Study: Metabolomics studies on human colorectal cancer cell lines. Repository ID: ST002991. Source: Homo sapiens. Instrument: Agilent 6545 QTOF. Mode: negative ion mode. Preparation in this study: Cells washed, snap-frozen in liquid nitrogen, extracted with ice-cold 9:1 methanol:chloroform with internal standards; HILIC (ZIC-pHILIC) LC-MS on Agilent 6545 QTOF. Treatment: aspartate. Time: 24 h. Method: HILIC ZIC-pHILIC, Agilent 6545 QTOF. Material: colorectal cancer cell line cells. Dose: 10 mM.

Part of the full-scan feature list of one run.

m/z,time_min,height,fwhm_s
336.898,23.70,4.1e3,192
257.924,23.70,2.8e3,22
603.987,23.72,2.6e3,3
406.925,23.73,2.0e3,18
428.842,23.73,2.0e3,6
196.920,23.78,8.9e3,7
352.098,23.79,3.5e3,26
337.905,23.79,2.3e3,20
310.922,23.80,3.6e3,11
352.863,23.80,2.8e3,8
189.032,23.82,2.0e3,6
178.894,23.83,2.5e3,14
120.053,23.85,5.9e3,21
178.903,23.86,2.4e3,5
156.960,23.87,4.3e3,11
257.926,23.87,2.3e3,22
100.934,23.90,4.2e3,181
469.944,23.91,2.4e3,297
336.896,23.92,3.4e3,5
78.978,23.94,2.8e3,18
428.837,23.96,2.7e3,21
435.106,23.96,2.5e3,31
189.031,23.96,2.0e3,13
417.095,23.98,6.6e3,5
241.965,23.98,2.4e3,97
337.905,23.98,2.1e3,11
177.912,23.99,3.7e3,28
406.924,23.99,2.1e3,3
163.988,24.00,2.2e3,151
258.940,24.03,4.3e3,43
370.868,24.04,2.2e3,27
352.859,24.06,3.2e3,44
234.940,24.10,2.8e3,11
96.990,24.12,4.2e3,7
273.903,24.13,7.5e3,44
159.892,24.16,8.6e3,57
350.881,24.17,5.6e3,55
86.012,24.17,2.3e3,61
326.031,24.18,2.9e3,57
270.907,24.18,2.3e3,24
120.053,24.19,5.0e3,23
178.894,24.19,3.6e3,45
1115.905,24.21,5.0e3,114
118.930,24.21,4.9e3,49
178.910,24.21,2.9e3,41
117.942,24.22,7.7e3,57
1037.927,24.22,4.0e3,62
197.907,24.22,2.8e3,45
274.884,24.24,9.0e3,77
114.934,24.24,7.3e3,55
159.908,24.24,4.8e3,57
192.927,24.25,9.1e3,62
337.902,24.25,2.0e3,66
138.940,24.26,2.3e3,28
351.882,24.26,2.0e3,46
114.948,24.28,3.7e3,60
174.901,24.28,2.7e3,48
257.924,24.28,2.3e3,20
270.889,24.30,4.1e3,66
428.837,24.30,2.6e3,32
96.990,24.31,5.1e3,13
406.924,24.31,4.8e3,12
351.860,24.31,4.0e3,61
1116.906,24.31,2.4e3,108
177.912,24.33,4.1e3,33
336.918,24.34,2.0e3,13
189.032,24.36,2.1e3,14
234.927,24.39,3.4e3,5
78.978,24.41,2.7e3,17
313.950,24.41,2.3e3,16
310.905,24.44,4.9e3,18
418.099,24.44,2.3e3,15
242.961,24.45,4.1e3,284
197.909,24.45,2.1e3,3
198.971,24.49,6.6e3,458
484.901,24.50,3.5e3,9
234.922,24.50,3.1e3,19
122.984,24.50,2.0e3,30
693.970,24.53,2.0e3,279
336.866,24.56,2.0e3,54
156.959,24.57,2.6e3,16
189.034,24.58,2.4e3,14
197.906,24.58,2.4e3,9
435.106,24.60,5.9e3,5
188.052,24.61,2.0e3,68
112.937,24.62,6.7e3,16
112.951,24.62,3.4e3,16
178.904,24.63,2.3e3,9
352.098,24.68,2.2e3,14
225.003,24.71,2.0e3,24
178.909,24.72,2.2e3,9
257.926,24.75,2.4e3,23
198.959,24.76,9.8e3,3
147.029,24.76,2.2e3,94
376.858,24.77,2.6e3,101
273.903,24.78,5.7e3,14
370.884,24.78,2.0e3,38
418.099,24.80,2.4e3,12
198.955,24.81,9.4e3,4
314.885,24.81,2.4e3,27
